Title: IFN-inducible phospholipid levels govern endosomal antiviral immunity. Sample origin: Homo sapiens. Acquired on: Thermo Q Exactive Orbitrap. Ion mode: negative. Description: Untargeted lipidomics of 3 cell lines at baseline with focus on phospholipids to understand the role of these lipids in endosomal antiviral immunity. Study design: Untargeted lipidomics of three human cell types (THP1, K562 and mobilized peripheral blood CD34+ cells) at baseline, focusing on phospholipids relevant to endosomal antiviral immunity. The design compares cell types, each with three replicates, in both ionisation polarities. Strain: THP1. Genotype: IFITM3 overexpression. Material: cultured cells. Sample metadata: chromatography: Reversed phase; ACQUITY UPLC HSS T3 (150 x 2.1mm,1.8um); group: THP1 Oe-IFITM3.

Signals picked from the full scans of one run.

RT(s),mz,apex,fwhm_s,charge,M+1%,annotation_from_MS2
468,452.2803,1.7e5,5,1,25,
473,566.3488,2.2e5,5,1,30,LPC 18:1; C26H52NO7P [M+HCOO]-
473,580.3646,2.1e5,5,1,31,
483,478.2960,2.3e5,4,1,24,
488,253.2182,1.9e6,5,1,17,
490,303.2343,3.6e5,4,1,23,
494,526.3538,1.9e5,5,1,32,
494,540.3695,1.7e5,5,1,31,
500,436.2851,8.7e5,5,1,25,
504,279.2341,1.6e6,4,1,19,
505,241.2181,7.6e5,6,1,14,
506,329.2501,5.1e5,4,1,24,
520,279.2341,3.8e5,5,1,21,
524,267.2341,2.5e5,8,1,19,
529,305.2500,2.4e5,4,1,22,
533,568.3645,2.4e5,5,1,30,
533,582.3804,1.9e5,5,1,31,
542,480.3115,9.6e5,4,1,25,
542,465.3062,6.1e5,4,1,31,
543,305.2499,1.6e5,5,1,19,
547,255.2337,2.7e7,5,1,18,
547,158.9750,5.3e5,261,1,3,
547,355.1595,4.4e5,5,1,22,
547,337.2374,3.9e5,5,1,21,
547,587.5100,3.0e5,5,1,37,
547,323.2215,2.6e5,5,1,17,C17H32NaO4-
547,340.2119,1.9e5,5,1,18,
547,533.4570,1.8e5,5,1,35,C32H62NaO4-
553,389.2926,1.7e5,4,1,24,
554,415.3083,2.1e5,5,1,27,
560,363.2532,1.7e5,5,1,22,
562,281.2496,1.1e7,5,1,20,
562,349.2373,1.8e5,5,1,21,
571,464.3164,1.1e6,5,1,25,
574,242.1769,1.5e5,5,1,14,
585,403.2658,2.6e5,5,1,30,
586,269.2497,4.6e5,4,1,18,
593,369.3025,1.6e5,5,1,26,
604,903.5640,2.7e5,5,1,49,
605,901.5492,2.8e5,9,1,53,
613,417.3239,2.5e5,5,1,28,
613,403.3081,2.4e5,5,1,24,
613,769.5059,1.6e5,11,1,47,
617,901.5494,2.5e5,8,1,56,
620,283.2652,2.2e7,7,1,20,
620,365.2685,8.0e5,7,1,21,
620,351.2529,7.4e5,7,1,20,
620,819.5218,5.5e5,6,1,46,C46H77O10P [M-H]-
620,589.5200,4.8e5,4,1,41,C36H70NaO4-
620,368.2429,4.7e5,7,1,17,
620,615.5413,3.3e5,7,1,40,
620,383.1909,3.1e5,7,1,21,
620,903.5636,2.9e5,8,1,48,
620,379.2536,2.1e5,6,1,16,
620,567.5379,2.1e5,4,-,-,
620,729.6286,1.7e5,7,1,54,
620,341.2239,1.7e5,6,1,18,
621,855.5064,1.3e6,6,1,51,
624,881.5225,1.2e6,8,1,52,
626,309.2812,5.1e5,7,1,23,
627,831.5069,2.0e5,8,1,45,
628,459.3288,2.5e6,7,1,35,
628,441.3392,2.6e5,7,1,31,
628,505.3349,2.5e5,8,1,33,
630,821.5378,2.6e5,6,1,51,
631,1151.7110,7.9e5,6,1,63,
634,769.5062,1.6e5,7,1,50,PG 36:4; C42H75O10P [M-H]-
635,771.5217,4.5e5,11,1,48,
635,797.5378,2.1e5,15,1,47,PG 38:4; C44H79O10P [M-H]-
638,869.5226,2.7e5,7,1,54,PI 37:5; C46H79O13P [M-H]-
641,841.5266,2.1e5,6,1,40,
644,857.5223,2.9e6,6,1,50,
644,311.2968,5.4e5,7,1,22,
645,807.5065,4.2e5,10,1,44,
648,909.5539,4.9e5,11,1,53,PI 40:6; C49H83O13P [M-H]-
649,833.5221,2.0e6,10,1,49,
651,719.4897,3.5e5,7,1,39,PG 32:1; C38H73O10P [M-H]-
651,867.5424,2.7e5,7,1,48,
652,849.5684,1.2e6,6,1,54,PG 42:6; C48H83O10P [M-H]-
654,883.5373,2.0e7,6,1,52,
654,965.5408,7.4e5,7,1,49,
654,951.5250,4.8e5,7,1,57,C48H81NaO15P-
654,968.5144,4.3e5,7,1,48,
654,397.3334,3.8e5,7,1,27,
654,875.5321,1.9e5,6,1,37,
656,859.5376,3.6e6,11,1,50,
656,745.5056,7.4e5,8,1,46,PG 34:2; C40H75O10P [M-H]-
656,747.5200,4.6e5,6,1,43,
659,773.5366,1.5e6,7,1,48,PG 36:2; C42H79O10P [M-H]-
659,871.5370,8.4e5,7,1,52,
659,897.5527,2.5e5,11,1,51,
660,243.9000,5.8e5,33,-,-,
660,522.3243,3.1e5,7,1,39,
660,821.5222,1.7e5,8,1,51,
662,869.5582,1.1e6,7,1,54,
662,771.5214,1.0e6,7,1,47,PG 36:3; C42H77O10P [M-H]-
662,843.5422,7.8e5,7,1,49,C45H81O12P [M-H]-
662,505.3346,5.1e5,8,1,38,
662,851.5843,3.6e5,6,1,49,
662,519.3498,3.3e5,7,1,39,
